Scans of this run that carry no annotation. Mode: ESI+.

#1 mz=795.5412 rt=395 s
408.874 7
413.218 9
423.228 6
448.277 6
539.426 6
566.880 7
579.299 7
792.448 8
793.492 11
795.542 100

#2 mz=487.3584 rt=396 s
89.056 8
117.095 7
135.126 8
175.109 9
213.155 8
295.076 7
393.265 9
467.348 8
485.352 9
487.361 100

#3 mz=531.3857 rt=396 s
173.115 8
189.107 8
233.074 7
357.211 9
388.214 8
495.362 7
505.823 7
523.282 9
529.272 8
531.385 100

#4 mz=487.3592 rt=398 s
117.092 9
175.130 8
242.284 7
315.304 7
333.349 8
377.212 8
458.240 8
485.295 9
485.333 7
487.361 100

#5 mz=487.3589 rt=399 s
121.103 6
148.083 5
186.140 4
187.089 6
279.123 6
289.038 4
319.118 5
450.332 6
471.315 6
487.360 100

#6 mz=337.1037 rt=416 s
149.093 15
193.123 21
194.153 16
207.141 17
220.018 17
279.110 18
291.198 26
314.039 20
323.683 19
337.107 100

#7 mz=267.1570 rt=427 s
99.041 18
119.090 27
139.079 32
203.007 23
219.107 20
225.078 18
233.232 27
234.124 17
249.146 26
267.157 100

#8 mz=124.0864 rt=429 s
107.088 37
124.087 100

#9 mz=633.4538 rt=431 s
133.085 18
137.131 13
151.111 15
189.091 17
190.106 19
193.119 15
289.207 16
307.149 15
492.333 13
633.453 100

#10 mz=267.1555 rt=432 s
95.086 28
175.006 27
203.131 31
207.147 15
249.145 19
251.240 23
267.158 100

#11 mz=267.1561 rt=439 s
126.056 23
188.165 17
205.058 19
205.129 17
209.116 23
213.129 21
242.142 20
252.189 20
265.130 18
267.158 100

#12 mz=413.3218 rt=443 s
81.069 22
165.087 20
181.038 20
211.203 22
254.223 23
293.211 23
301.255 23
368.128 19
382.199 20
413.319 100

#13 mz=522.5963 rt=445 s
125.077 16
183.064 14
184.073 19
300.361 13
307.160 14
367.288 14
399.259 13
490.255 16
520.579 24
522.598 100

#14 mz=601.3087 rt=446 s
179.067 5
259.034 8
277.038 5
315.100 19
427.377 5
443.179 5
527.237 9
545.249 10
546.256 6
601.311 100

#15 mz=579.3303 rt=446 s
180.988 25
234.998 46
262.996 100
275.073 28
293.108 28
349.169 28
449.189 45
505.256 35
577.393 22
579.332 54

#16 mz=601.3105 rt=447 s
167.107 11
181.083 10
199.095 11
274.241 14
315.099 19
316.104 15
321.311 10
365.153 10
412.356 15
601.311 100

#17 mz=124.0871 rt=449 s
105.954 16
108.047 22
124.088 100

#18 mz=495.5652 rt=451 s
99.083 37
191.187 30
240.277 28
242.291 31
308.100 35
321.262 31
323.139 34
479.380 31
488.788 30
495.568 100

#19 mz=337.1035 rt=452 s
135.970 14
165.023 19
167.141 18
223.218 20
265.162 24
272.890 15
318.000 15
335.162 23
335.222 20
337.105 100

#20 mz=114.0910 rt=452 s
113.106 25
114.093 100
114.110 21

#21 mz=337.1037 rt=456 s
178.089 5
241.222 31
303.280 14
303.308 18
335.180 11
337.104 100

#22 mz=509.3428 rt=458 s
97.067 33
125.097 33
133.085 27
283.175 29
450.337 30
493.240 29
493.408 33
494.415 38
500.279 29
509.342 100

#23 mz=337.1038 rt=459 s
191.181 9
226.922 10
321.247 7
335.188 11
335.238 8
337.105 100

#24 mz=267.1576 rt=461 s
123.040 20
209.115 21
249.212 30
267.155 100

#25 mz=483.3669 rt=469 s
107.088 14
123.122 15
133.097 15
189.116 15
207.107 14
211.099 18
226.110 13
303.177 13
451.343 14
483.364 100

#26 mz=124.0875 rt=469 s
107.972 5
124.087 100

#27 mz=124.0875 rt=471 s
107.059 14
124.087 100

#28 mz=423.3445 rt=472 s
205.191 15
223.205 16
237.163 15
239.043 14
240.885 17
277.064 15
380.025 17
398.833 18
405.346 14
423.343 100

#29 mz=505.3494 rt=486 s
251.123 9
319.184 12
321.147 14
370.309 9
423.745 12
444.330 9
473.355 9
501.139 11
503.350 14
505.351 100

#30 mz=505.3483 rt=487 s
149.095 18
265.149 16
281.130 25
284.338 21
293.194 20
325.117 17
424.873 16
484.727 17
488.404 20
505.351 100

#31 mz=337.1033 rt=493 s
172.994 12
184.982 11
207.138 6
223.175 12
262.154 16
308.288 10
321.318 8
335.194 9
335.224 10
337.105 100

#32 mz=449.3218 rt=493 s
99.075 9
183.120 11
197.013 35
245.007 5
304.738 5
429.140 17
431.904 13
447.252 22
447.314 21
449.322 100

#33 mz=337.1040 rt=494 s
283.143 8
292.158 4
298.308 8
319.190 4
324.076 7
337.106 100

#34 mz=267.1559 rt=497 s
232.139 17
248.166 20
249.145 20
264.929 12
267.154 100

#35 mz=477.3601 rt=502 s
87.053 69
132.069 74
165.095 100
237.196 64
349.099 69
362.213 67
363.089 69
364.179 64
418.252 72
475.406 82

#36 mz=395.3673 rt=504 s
80.062 88
132.087 88
133.099 88
134.105 97
152.030 100
159.120 100
214.118 88
215.142 88
267.270 91
278.255 88

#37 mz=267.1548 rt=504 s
250.117 17
267.155 100

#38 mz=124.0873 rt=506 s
123.088 38
123.970 11
124.036 18
124.061 15
124.087 100

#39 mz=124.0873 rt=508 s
123.025 13
124.086 100
124.110 12

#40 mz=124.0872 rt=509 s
105.954 23
124.087 100

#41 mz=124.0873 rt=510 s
108.045 8
124.088 100

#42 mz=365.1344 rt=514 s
101.061 21
121.102 20
139.074 21
220.099 22
231.193 24
355.015 20
362.821 26
363.216 23
363.280 23
365.135 100

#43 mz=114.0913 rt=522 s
114.093 100

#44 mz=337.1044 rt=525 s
173.146 9
178.155 24
303.291 16
319.187 13
335.185 21
337.105 100

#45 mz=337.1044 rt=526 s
101.059 19
115.099 18
149.134 20
180.874 17
209.086 20
242.064 19
272.130 18
317.283 17
335.196 17
337.102 100

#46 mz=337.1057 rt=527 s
99.041 15
175.133 20
293.153 10
300.174 15
332.215 21
335.176 15
337.106 100

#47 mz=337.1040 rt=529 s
101.063 13
111.117 13
211.139 8
241.188 16
268.872 17
303.187 9
317.173 6
317.226 14
335.191 13
337.105 100

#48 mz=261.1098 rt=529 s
123.082 24
206.082 12
216.093 11
261.108 100

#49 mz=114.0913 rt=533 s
114.092 100
114.122 21
114.303 10

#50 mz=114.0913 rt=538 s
97.067 14
114.092 100

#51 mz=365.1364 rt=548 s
165.135 14
243.102 10
306.060 12
349.069 13
363.176 18
365.135 100

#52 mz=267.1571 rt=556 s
115.086 23
173.159 37
185.066 18
209.124 27
249.148 18
250.158 17
267.156 100

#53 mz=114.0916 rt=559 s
113.106 18
114.092 100

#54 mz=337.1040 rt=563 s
173.170 9
183.075 10
201.138 8
268.161 9
279.124 7
318.139 7
319.295 8
334.335 6
335.184 7
337.104 100

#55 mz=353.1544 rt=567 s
247.179 16
295.836 18
323.188 26
335.280 17
351.086 9
351.170 20
351.219 21
353.157 100

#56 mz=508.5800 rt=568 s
105.080 22
186.934 22
265.144 28
282.139 19
314.205 31
340.091 28
414.855 22
447.387 20
465.709 25
508.580 100

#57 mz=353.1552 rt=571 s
103.074 29
115.110 12
188.906 9
239.081 8
283.151 10
291.135 9
293.174 7
336.242 8
351.216 31
353.158 100

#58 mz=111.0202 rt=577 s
111.058 100
111.088 33

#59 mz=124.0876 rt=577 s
97.079 5
124.087 100

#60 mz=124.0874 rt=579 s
105.954 5
124.086 100

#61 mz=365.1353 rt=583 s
80.950 21
161.069 19
163.080 28
196.865 17
209.121 20
296.867 27
347.184 23
347.308 35
363.215 19
365.135 100

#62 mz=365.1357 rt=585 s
90.978 8
161.099 13
190.906 11
215.180 8
249.051 10
249.973 9
285.144 12
287.149 13
363.215 9
365.136 100

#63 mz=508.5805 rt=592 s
100.126 23
256.294 16
276.799 19
316.840 16
338.110 25
381.805 20
475.073 16
505.352 19
506.337 14
508.574 100

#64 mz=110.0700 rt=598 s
84.898 24
110.071 100

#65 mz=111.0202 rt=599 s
88.006 38
88.023 65
89.002 27
97.010 46
98.007 36
98.963 39
100.014 100
106.015 50
109.021 56
111.021 28

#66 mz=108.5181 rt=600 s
76.936 49
87.001 75
90.947 100
91.010 71
96.009 57
98.016 82
98.964 61
100.001 65
100.019 73
101.009 78

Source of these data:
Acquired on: maXis
Method: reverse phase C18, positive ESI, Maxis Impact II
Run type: blank
Data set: Lululemon clothes study
Keywords: clothes, beauty
Accession: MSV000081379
